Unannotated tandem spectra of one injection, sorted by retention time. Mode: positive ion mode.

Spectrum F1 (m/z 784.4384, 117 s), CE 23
698.833 40, 668.523 62, 666.528 63, 610.563 183, 608.565 330, 606.570 121, 552.603 301, 550.607 719, 548.610 446, 546.610 48, 524.450 37, 490.651 611, 488.656 172, 444.852 35, 436.689 87, 434.690 711, 432.693 999, 430.697 333, 416.029 37, 376.733 136, 374.734 312, 372.739 213, 316.776 142, 314.779 163, 312.784 71, 260.816 52, 258.818 169, 256.820 249, 254.824 129, 228.962 53, 200.859 49, 198.862 80, 196.865 56, 113.060 36, 99.106 36, 82.945 62

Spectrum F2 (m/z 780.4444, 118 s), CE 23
664.529 106, 606.568 283, 604.572 213, 569.738 40, 548.610 652, 546.614 604, 544.616 112, 490.652 465, 488.700 50, 488.655 714, 486.659 134, 432.694 480, 430.697 999, 428.700 321, 428.668 39, 421.931 30, 374.736 104, 372.738 337, 370.741 199, 337.334 29, 331.322 28, 314.779 192, 312.783 104, 287.745 32, 256.821 215, 254.824 219, 228.964 33, 198.862 47, 196.866 107, 129.030 31, 85.949 30, 83.111 27, 82.945 52

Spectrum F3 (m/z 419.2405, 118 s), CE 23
419.240 999

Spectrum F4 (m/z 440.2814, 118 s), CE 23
440.280 125, 311.129 999, 310.133 33, 149.060 34

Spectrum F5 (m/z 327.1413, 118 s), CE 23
327.141 999, 271.079 16

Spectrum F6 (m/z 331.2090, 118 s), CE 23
331.209 999, 253.131 11, 62.982 6

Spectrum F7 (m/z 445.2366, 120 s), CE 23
445.237 999, 327.141 12

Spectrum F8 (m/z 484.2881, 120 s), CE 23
355.136 731, 337.126 999, 336.130 48, 219.174 44, 149.060 75, 147.008 29, 94.998 31, 64.961 40, 59.049 91

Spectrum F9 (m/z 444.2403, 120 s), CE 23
444.240 999, 337.277 8, 324.116 9, 228.972 12, 228.959 14, 154.088 8, 124.979 10

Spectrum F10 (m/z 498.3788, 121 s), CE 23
491.046 615, 406.041 685, 351.142 999, 251.902 679, 228.971 814, 195.813 655, 187.118 666, 69.088 670

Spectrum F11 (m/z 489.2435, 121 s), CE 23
489.245 999, 438.118 8, 422.353 9, 418.996 12, 393.940 9, 294.039 9, 268.208 10, 256.822 28, 254.825 24, 238.009 9, 228.962 10, 202.089 17, 198.862 9, 196.866 17, 175.165 10, 80.948 26, 59.892 9

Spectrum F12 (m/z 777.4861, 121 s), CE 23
600.651 545, 546.615 766, 516.321 450, 488.657 999, 486.657 636, 430.698 911, 410.221 560, 305.974 473, 228.972 524, 204.236 456, 202.089 969, 92.921 447, 83.048 444

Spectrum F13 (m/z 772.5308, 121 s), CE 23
412.080 882, 182.892 908, 178.911 864, 145.028 724, 94.942 772, 88.113 806, 80.948 999

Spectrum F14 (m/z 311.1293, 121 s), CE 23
311.129 426, 293.118 28, 149.060 170, 121.065 27, 107.049 999, 83.049 26

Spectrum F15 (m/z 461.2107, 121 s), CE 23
461.209 999, 440.668 43, 228.972 53, 202.089 76, 52.961 37

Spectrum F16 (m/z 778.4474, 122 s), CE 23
754.329 79, 662.532 106, 604.572 568, 602.572 130, 546.615 688, 544.980 79, 544.615 392, 540.102 92, 488.657 683, 486.658 635, 430.696 999, 428.700 788, 428.671 117, 397.190 93, 372.739 284, 370.742 276, 366.722 113, 364.750 76, 314.779 87, 312.783 261, 256.821 113, 254.824 328, 228.967 88, 202.089 148, 196.865 99, 137.172 77

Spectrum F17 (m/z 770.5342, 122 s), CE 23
668.520 639, 645.719 609, 570.621 517, 325.914 526, 203.924 540, 202.089 999, 158.898 541

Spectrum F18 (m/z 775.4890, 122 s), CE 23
529.162 599, 455.306 599, 326.984 569, 240.303 562, 228.964 731, 207.184 581, 202.089 999

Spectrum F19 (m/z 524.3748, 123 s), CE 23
441.997 908, 349.123 945, 183.968 999, 166.103 857, 139.062 869, 115.034 954, 84.060 935, 83.887 837

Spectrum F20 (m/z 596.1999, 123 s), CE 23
596.199 999, 463.041 5, 228.967 8, 184.074 6

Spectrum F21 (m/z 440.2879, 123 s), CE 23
311.129 999, 310.133 29, 149.060 22

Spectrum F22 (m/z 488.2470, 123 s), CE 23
488.247 999, 350.830 24, 256.821 46, 254.824 49, 228.961 39, 196.865 29, 178.062 19, 131.020 23, 92.948 20, 80.948 42, 80.934 20, 80.889 20

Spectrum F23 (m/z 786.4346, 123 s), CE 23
610.564 371, 608.567 314, 554.600 165, 552.606 423, 550.608 540, 548.608 208, 492.651 560, 490.655 354, 436.686 365, 434.690 999, 432.692 839, 407.271 140, 376.732 288, 374.736 300, 372.740 159, 355.817 133, 341.774 135, 260.816 150, 258.818 337, 256.822 246, 231.894 118, 162.066 130, 157.996 132, 116.101 135, 82.945 143

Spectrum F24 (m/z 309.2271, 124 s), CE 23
174.059 999, 107.049 876, 86.087 210, 80.948 414

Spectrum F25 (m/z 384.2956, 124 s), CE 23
365.264 601, 282.272 636, 228.963 999, 91.914 651, 91.115 699

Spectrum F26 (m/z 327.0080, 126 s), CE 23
271.079 999

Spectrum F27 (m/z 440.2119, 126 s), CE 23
440.212 304, 311.129 999, 310.134 27, 149.060 36

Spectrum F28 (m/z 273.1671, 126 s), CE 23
273.167 999, 228.972 10, 142.997 8

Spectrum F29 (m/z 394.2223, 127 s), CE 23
77.079 883, 59.900 851, 53.073 999

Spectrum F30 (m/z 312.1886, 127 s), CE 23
202.089 158, 150.063 145, 108.052 738, 107.049 999, 94.999 85, 87.060 86, 68.987 76

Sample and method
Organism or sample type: Homo sapiens
Instrument: Thermo Orbitrap Exploris 240
This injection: treatment: HCMV infection (TB40/E-GFP); time: 72 hours post infection; material: cultured fibroblast cells; strain: HFF-hTERT fibroblasts
Data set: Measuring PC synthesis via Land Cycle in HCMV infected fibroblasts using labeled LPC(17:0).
